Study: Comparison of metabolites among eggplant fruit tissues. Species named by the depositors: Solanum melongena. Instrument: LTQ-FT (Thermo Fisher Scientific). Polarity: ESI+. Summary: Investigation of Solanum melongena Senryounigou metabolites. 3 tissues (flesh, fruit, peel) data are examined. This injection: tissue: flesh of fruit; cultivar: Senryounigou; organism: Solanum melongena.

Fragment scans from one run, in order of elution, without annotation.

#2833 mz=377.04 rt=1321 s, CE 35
above 20% of base peak: m/z 307.98 310.14
5-20%: m/z 309.25

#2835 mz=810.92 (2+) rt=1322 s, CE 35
above 20% of base peak: m/z 736.40 680.10 737.17 1164.54 788.20 722.57 666.11
5-20%: m/z 1165.58 793.35 1065.57 1221.61 681.09 1222.59 667.07 1066.63 789.17 723.44 727.75 1166.75 738.14 994.52 308.25

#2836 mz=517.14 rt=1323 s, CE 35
above 20% of base peak: m/z 499.16

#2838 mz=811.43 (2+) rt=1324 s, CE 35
above 20% of base peak: m/z 736.64 680.07 737.61
5-20%: m/z 722.70 788.11 1164.58 666.66 1165.57 665.85 1065.53 680.91 1221.58 793.65 681.64 1066.50 1222.71
below 5%: m/z 727.75 792.77 994.73 308.32 456.37 1166.62

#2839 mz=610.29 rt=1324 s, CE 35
above 20% of base peak: m/z 448.24 397.29 577.39 398.30 449.26
5-20%: m/z 365.21 195.08 436.24 368.34 236.22 578.40
below 5%: m/z 396.43 366.34 450.36 437.30 399.42 174.22

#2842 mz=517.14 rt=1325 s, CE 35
above 20% of base peak: m/z 499.12

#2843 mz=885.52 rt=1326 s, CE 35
above 20% of base peak: m/z 866.54 867.58
5-20%: m/z 868.63
below 5%: m/z 414.49 396.40

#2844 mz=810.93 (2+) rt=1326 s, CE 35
above 20% of base peak: m/z 737.11 736.40 679.85 680.58 666.15 722.68 1164.61 1165.62
5-20%: m/z 787.91 788.52 1221.59 793.51 1065.50 1222.59 994.44 681.57 1066.61 723.64 727.71 738.09 1166.54 667.09

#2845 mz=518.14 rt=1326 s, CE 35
above 20% of base peak: m/z 499.14
5-20%: m/z 500.19

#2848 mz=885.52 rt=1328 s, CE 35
above 20% of base peak: m/z 866.53 867.54
5-20%: m/z 868.57 396.40
below 5%: m/z 414.36

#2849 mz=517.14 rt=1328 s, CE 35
above 20% of base peak: m/z 499.15

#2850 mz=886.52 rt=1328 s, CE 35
above 20% of base peak: m/z 866.54 867.58
5-20%: m/z 868.56 414.45
below 5%: m/z 396.50 869.52

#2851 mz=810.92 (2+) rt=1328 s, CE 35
above 20% of base peak: m/z 736.63 680.08 737.53
5-20%: m/z 1164.62 666.13 788.15 723.14 1221.61 681.11 1065.48 1165.60 727.79 793.54 722.37 1222.64
below 5%: m/z 1066.46 789.02 667.08 994.48 794.45 1166.68

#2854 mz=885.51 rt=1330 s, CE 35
above 20% of base peak: m/z 866.58 867.56
5-20%: m/z 868.55 414.59
below 5%: m/z 396.49

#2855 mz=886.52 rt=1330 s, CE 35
above 20% of base peak: m/z 866.59 867.58
5-20%: m/z 868.55 414.46
below 5%: m/z 396.57

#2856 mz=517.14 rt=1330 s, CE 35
above 20% of base peak: m/z 499.15

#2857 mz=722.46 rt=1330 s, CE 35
above 20% of base peak: m/z 704.57 705.56
below 5%: m/z 396.42

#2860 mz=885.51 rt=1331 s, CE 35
above 20% of base peak: m/z 866.55 867.57
5-20%: m/z 868.61 414.47
below 5%: m/z 396.44

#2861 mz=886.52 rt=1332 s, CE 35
above 20% of base peak: m/z 866.60 867.57
5-20%: m/z 868.57
below 5%: m/z 414.52 396.51

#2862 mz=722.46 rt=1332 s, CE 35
above 20% of base peak: m/z 704.54 705.55

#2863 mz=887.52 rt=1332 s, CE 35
above 20% of base peak: m/z 867.51 868.58
5-20%: m/z 869.61

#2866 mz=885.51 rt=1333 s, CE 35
above 20% of base peak: m/z 866.53 867.55
5-20%: m/z 868.59 396.38
below 5%: m/z 414.44 869.58

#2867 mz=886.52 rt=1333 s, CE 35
above 20% of base peak: m/z 866.56 867.56
5-20%: m/z 868.56 414.45
below 5%: m/z 396.51

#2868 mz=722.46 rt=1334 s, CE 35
above 20% of base peak: m/z 704.52 705.52
below 5%: m/z 706.56 396.44

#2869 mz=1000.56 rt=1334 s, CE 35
above 20% of base peak: m/z 982.59 983.61
5-20%: m/z 984.57

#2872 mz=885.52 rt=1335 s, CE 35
above 20% of base peak: m/z 866.52 867.54
5-20%: m/z 868.56 414.53 396.45
below 5%: m/z 738.43

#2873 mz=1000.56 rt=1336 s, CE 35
above 20% of base peak: m/z 982.56 983.63
5-20%: m/z 984.65

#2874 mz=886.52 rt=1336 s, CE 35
above 20% of base peak: m/z 866.55 867.60
5-20%: m/z 868.57 414.46 396.41
below 5%: m/z 738.51

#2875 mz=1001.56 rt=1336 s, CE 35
above 20% of base peak: m/z 982.58 983.61
5-20%: m/z 984.59

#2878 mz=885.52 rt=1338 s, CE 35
above 20% of base peak: m/z 866.54 867.55
5-20%: m/z 868.51 396.49
below 5%: m/z 414.41

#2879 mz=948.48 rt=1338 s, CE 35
above 20% of base peak: m/z 904.49 905.56
5-20%: m/z 902.52
below 5%: m/z 744.45 844.54

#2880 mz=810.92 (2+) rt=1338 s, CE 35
above 20% of base peak: m/z 736.59 680.15 666.11
5-20%: m/z 1164.60 722.66 737.47 681.09 788.66 1165.64 1065.43 1221.64 787.86 994.52 793.17 723.67
below 5%: m/z 1222.67 793.90 738.12 1066.49 1166.67 727.48 667.12

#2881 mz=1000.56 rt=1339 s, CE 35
above 20% of base peak: m/z 982.58 983.56
5-20%: m/z 984.53

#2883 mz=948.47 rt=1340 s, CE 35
above 20% of base peak: m/z 904.56 905.54
5-20%: m/z 744.44
below 5%: m/z 844.57

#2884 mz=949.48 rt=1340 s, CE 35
above 20% of base peak: m/z 904.50 905.56
5-20%: m/z 906.57
below 5%: m/z 744.51 844.49

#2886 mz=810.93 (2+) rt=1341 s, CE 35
above 20% of base peak: m/z 736.61 680.08 788.14
5-20%: m/z 737.59 1164.59 722.62 666.63 681.04 1165.60 1065.54 665.82 728.01 1221.63 793.66
below 5%: m/z 789.04 1222.64 1066.59 994.51 1166.78 792.95 723.54

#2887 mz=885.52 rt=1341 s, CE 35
above 20% of base peak: m/z 866.53 867.53
5-20%: m/z 868.65 414.39 396.44

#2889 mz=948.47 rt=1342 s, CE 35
above 20% of base peak: m/z 904.51 905.53
below 5%: m/z 744.43 844.52

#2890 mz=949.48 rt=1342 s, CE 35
above 20% of base peak: m/z 904.51 905.54
5-20%: m/z 906.53
below 5%: m/z 744.46 844.50

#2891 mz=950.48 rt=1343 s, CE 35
above 20% of base peak: m/z 904.56 905.53
5-20%: m/z 906.53
below 5%: m/z 907.61 744.49 844.55

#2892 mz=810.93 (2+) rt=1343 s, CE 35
above 20% of base peak: m/z 737.04 736.40 679.86 680.55 666.14 1164.57 788.22 722.70
5-20%: m/z 1165.64 1065.52 1221.59 793.82 1222.68 1166.62 727.72 994.37 737.99 793.01 681.52 1066.54 308.37
below 5%: m/z 789.07

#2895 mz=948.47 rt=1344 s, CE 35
above 20% of base peak: m/z 904.50 905.56
below 5%: m/z 844.47 744.49

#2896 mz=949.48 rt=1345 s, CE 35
above 20% of base peak: m/z 904.52 905.55
5-20%: m/z 906.55
below 5%: m/z 744.42 844.55

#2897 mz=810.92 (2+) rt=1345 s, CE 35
above 20% of base peak: m/z 736.65 680.14
5-20%: m/z 1164.55 722.71 737.57 666.14 788.15 1165.57 681.08 1221.64 1065.52 727.88 994.51 1222.55 794.05 1066.51
below 5%: m/z 789.08 667.09 793.17 308.28

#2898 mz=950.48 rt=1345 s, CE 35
above 20% of base peak: m/z 904.54 905.54
5-20%: m/z 906.53
below 5%: m/z 844.55 744.44 907.66

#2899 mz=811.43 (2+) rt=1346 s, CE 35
above 20% of base peak: m/z 736.62 680.09
5-20%: m/z 737.61 1164.60 788.11 1165.63 681.13 722.41 665.87 666.62 1065.46 1221.61 723.10 793.67 727.71 789.21 1066.54
below 5%: m/z 1222.67 994.59 1166.56

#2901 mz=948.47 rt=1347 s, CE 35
above 20% of base peak: m/z 904.50 905.57
below 5%: m/z 844.56 744.49

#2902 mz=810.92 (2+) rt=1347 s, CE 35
above 20% of base peak: m/z 736.62 680.08 1164.54 737.56
5-20%: m/z 788.07 722.37 666.55 681.10 1165.64 727.78 665.88 723.12 1065.63 1222.44 793.54 1221.59 1066.55
below 5%: m/z 789.24 994.60 792.70 308.29 794.46

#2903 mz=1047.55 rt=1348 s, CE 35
above 20% of base peak: m/z 415.28 397.39 577.39
5-20%: m/z 541.55 559.23 739.07 416.35 885.38
below 5%: m/z 379.44

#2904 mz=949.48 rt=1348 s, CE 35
above 20% of base peak: m/z 904.53 905.54
5-20%: m/z 906.57
below 5%: m/z 844.50

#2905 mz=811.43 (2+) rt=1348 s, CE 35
above 20% of base peak: m/z 736.67 680.21
5-20%: m/z 737.56 788.13 1164.64 722.67 666.15 1165.55 1221.61 793.15 1065.52 1066.52 727.76
below 5%: m/z 1222.62 723.62 794.06 681.58 994.52 666.94 1166.61 308.27 728.52

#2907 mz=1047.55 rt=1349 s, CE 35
above 20% of base peak: m/z 415.34 577.26 397.37
below 5%: m/z 379.45 884.99 416.35

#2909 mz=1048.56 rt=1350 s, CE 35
above 20% of base peak: m/z 415.35 416.37 397.34 577.30
5-20%: m/z 723.35 541.34 379.47
below 5%: m/z 398.32 559.51 578.29 885.12

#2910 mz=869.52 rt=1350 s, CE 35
above 20% of base peak: m/z 850.57 851.57
5-20%: m/z 852.58

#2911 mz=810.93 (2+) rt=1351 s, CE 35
above 20% of base peak: m/z 736.67 680.58 679.86
5-20%: m/z 722.65 1164.60 737.66 666.17 788.27 1165.57 1221.64 793.28 1065.47 1222.68 727.72
below 5%: m/z 681.41 994.56 1066.57 1166.60 789.36

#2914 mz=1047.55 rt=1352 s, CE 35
above 20% of base peak: m/z 415.29 397.26 577.24
5-20%: m/z 885.22 723.35
below 5%: m/z 379.47 559.40 541.33 543.31

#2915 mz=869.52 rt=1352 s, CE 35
above 20% of base peak: m/z 850.61 851.56
5-20%: m/z 852.57

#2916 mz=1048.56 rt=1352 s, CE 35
above 20% of base peak: m/z 415.31 397.33 577.38
5-20%: m/z 416.41
below 5%: m/z 379.49 398.34 559.34 541.39 722.89 309.04 885.41 578.49

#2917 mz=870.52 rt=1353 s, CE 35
above 20% of base peak: m/z 850.59 851.55
5-20%: m/z 852.49

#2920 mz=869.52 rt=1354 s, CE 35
above 20% of base peak: m/z 850.50 851.55
5-20%: m/z 852.55

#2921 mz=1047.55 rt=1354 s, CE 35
above 20% of base peak: m/z 415.30 397.33
5-20%: m/z 577.22 379.41 885.17 413.30
below 5%: m/z 416.46 723.11 559.30 525.24

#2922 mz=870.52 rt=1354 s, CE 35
above 20% of base peak: m/z 850.58 851.56
5-20%: m/z 852.53

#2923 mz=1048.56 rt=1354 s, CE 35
above 20% of base peak: m/z 415.30 397.30 416.41
5-20%: m/z 577.22 723.24 379.38
below 5%: m/z 578.27 559.32 885.23 561.39 739.40
